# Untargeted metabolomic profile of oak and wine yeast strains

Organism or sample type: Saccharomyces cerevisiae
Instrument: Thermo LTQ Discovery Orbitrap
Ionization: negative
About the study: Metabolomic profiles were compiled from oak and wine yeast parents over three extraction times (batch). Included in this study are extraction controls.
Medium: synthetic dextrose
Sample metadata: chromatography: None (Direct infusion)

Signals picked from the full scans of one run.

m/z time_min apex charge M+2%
254.907 0.40 4.3e4 - -
276.854 0.41 1.1e5 - -
454.792 0.41 3.3e4 - -
320.844 0.41 7.2e4 - -
321.606 0.41 2.2e4 - -
783.632 0.42 3.9e4 - -
147.068 0.42 3.3e4 - -
222.886 0.43 8.8e4 - -
332.852 0.43 7.4e4 - -
198.906 0.43 6.4e4 - -
60.993 0.43 6.3e4 - -
79.958 0.43 3.1e4 - -
94.981 0.44 2.8e6 - -
260.880 0.44 2.7e5 - -
302.927 0.44 1.3e5 - -
308.928 0.45 5.1e4 - -
78.967 0.45 4.7e4 - -
196.963 0.45 4.5e4 - -
220.981 0.45 4.4e4 - -
350.870 0.45 4.4e4 - -
173.958 0.45 3.4e4 - -
142.093 0.45 2.8e4 - -
354.832 0.45 4.7e4 - -
115.077 0.45 4.5e4 - -
399.846 0.45 3.3e4 - -
317.050 0.45 2.7e4 - -
299.202 0.47 2.0e4 - -
160.950 0.49 2.1e5 - -
100.986 0.49 1.3e5 - -
59.050 0.49 1.2e5 - -
145.062 0.49 2.9e4 - -
248.870 0.49 2.9e4 - -
116.960 0.50 1.5e5 - -
66.085 0.50 2.2e4 - -
317.023 0.50 3.0e4 - -
360.839 0.52 4.0e4 - -
241.218 0.52 2.3e4 - -
75.963 0.54 2.7e4 - -
219.067 0.54 3.7e4 - -
173.958 0.54 2.8e4 - -
316.628 0.54 2.7e4 - -
197.118 0.54 2.7e4 - -
87.565 0.54 2.0e4 - -
178.963 0.55 4.5e4 - -
323.191 0.55 3.7e4 - -
317.282 0.55 3.3e4 - -
60.993 0.56 6.0e4 - -
350.871 0.56 5.9e4 - -
195.913 0.56 4.9e4 - -
262.878 0.56 4.0e4 - -
220.981 0.56 3.9e4 - -
253.218 0.56 2.4e4 - -
150.948 0.59 3.6e4 - -
196.969 0.59 3.5e4 - -
199.171 0.59 3.0e4 - -
680.383 0.60 4.4e4 - -
75.963 0.62 3.0e4 - -
381.232 0.63 5.5e4 - -
317.045 0.63 2.7e4 - -
94.981 0.63 2.8e6 - -
87.563 0.63 2.1e4 - -
358.881 0.65 4.1e4 - -
485.730 0.65 3.9e4 - -
276.980 0.66 7.6e4 - -
145.099 0.67 2.2e4 - -
399.825 0.68 4.0e4 - -
